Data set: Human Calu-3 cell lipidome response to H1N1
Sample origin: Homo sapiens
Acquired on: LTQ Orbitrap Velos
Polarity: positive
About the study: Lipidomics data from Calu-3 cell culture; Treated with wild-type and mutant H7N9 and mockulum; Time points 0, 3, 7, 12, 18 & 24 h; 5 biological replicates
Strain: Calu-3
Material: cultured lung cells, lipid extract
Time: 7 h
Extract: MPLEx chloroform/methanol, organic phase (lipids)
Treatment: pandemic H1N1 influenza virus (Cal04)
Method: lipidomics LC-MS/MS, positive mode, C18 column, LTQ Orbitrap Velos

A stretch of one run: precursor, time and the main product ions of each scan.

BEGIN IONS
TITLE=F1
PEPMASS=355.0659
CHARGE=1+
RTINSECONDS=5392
103.0740 93
266.9954 173
268.9743 50
285.0058 999
355.0653 276
END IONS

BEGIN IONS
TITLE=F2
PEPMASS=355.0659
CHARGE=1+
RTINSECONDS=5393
103.0344 227
104.0824 28
175.0998 157
223.0126 28
266.9964 999
269.0697 22
270.1672 21
285.0602 42
294.2232 25
295.1599 86
297.2032 24
336.3084 61
337.1879 257
338.2994 55
339.0502 83
END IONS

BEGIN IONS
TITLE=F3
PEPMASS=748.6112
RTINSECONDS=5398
183.9721 999
185.0509 57
364.2926 111
385.2953 47
563.5323 83
575.6579 27
605.5392 53
607.3722 46
615.3408 26
634.6070 25
663.3920 45
686.5619 26
687.6438 39
688.4561 131
689.3394 25
690.3011 51
691.0807 37
704.4691 29
712.4016 36
729.9646 52
730.6444 188
731.6674 71
END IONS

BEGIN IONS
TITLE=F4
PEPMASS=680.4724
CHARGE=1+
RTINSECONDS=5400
297.1672 48
311.3288 45
469.5218 39
509.4083 52
526.3091 47
534.4968 77
564.3992 59
595.2201 225
598.3347 70
606.3777 135
620.3007 330
622.1929 262
623.4362 104
624.4533 232
636.3170 43
637.2579 66
644.5118 60
648.6401 86
662.3253 735
663.4458 999
666.4314 76
671.8812 45
END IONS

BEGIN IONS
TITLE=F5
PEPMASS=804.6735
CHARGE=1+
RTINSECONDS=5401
184.0370 999
185.0860 70
397.2653 37
499.3811 48
533.5986 35
548.8180 38
591.3320 74
604.3678 49
617.6252 54
632.5302 37
663.3702 33
675.7047 43
683.0315 56
702.3751 57
720.8682 48
744.5289 70
745.5536 421
746.9218 76
761.1663 36
768.4010 42
786.6833 225
787.5970 227
END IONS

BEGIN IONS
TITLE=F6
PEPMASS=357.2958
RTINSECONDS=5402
109.0998 25
115.0373 150
196.0367 22
207.9662 27
209.0755 21
224.9747 40
266.9971 50
268.9918 150
270.9712 43
285.0057 221
286.0068 174
286.8939 20
287.0031 999
288.0038 32
296.9167 41
314.9224 43
315.0065 52
332.9337 44
339.1913 24
341.0302 30
END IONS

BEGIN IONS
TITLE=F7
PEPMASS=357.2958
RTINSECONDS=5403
115.0575 226
128.0198 97
133.0367 252
225.2309 80
227.1629 202
245.1998 999
265.2311 130
268.0778 187
269.0404 469
271.2191 122
283.1801 151
293.1995 99
297.0369 295
298.1085 152
299.1595 205
311.2241 116
312.2432 76
315.1149 90
321.0134 89
325.1984 77
339.2403 696
340.3719 284
END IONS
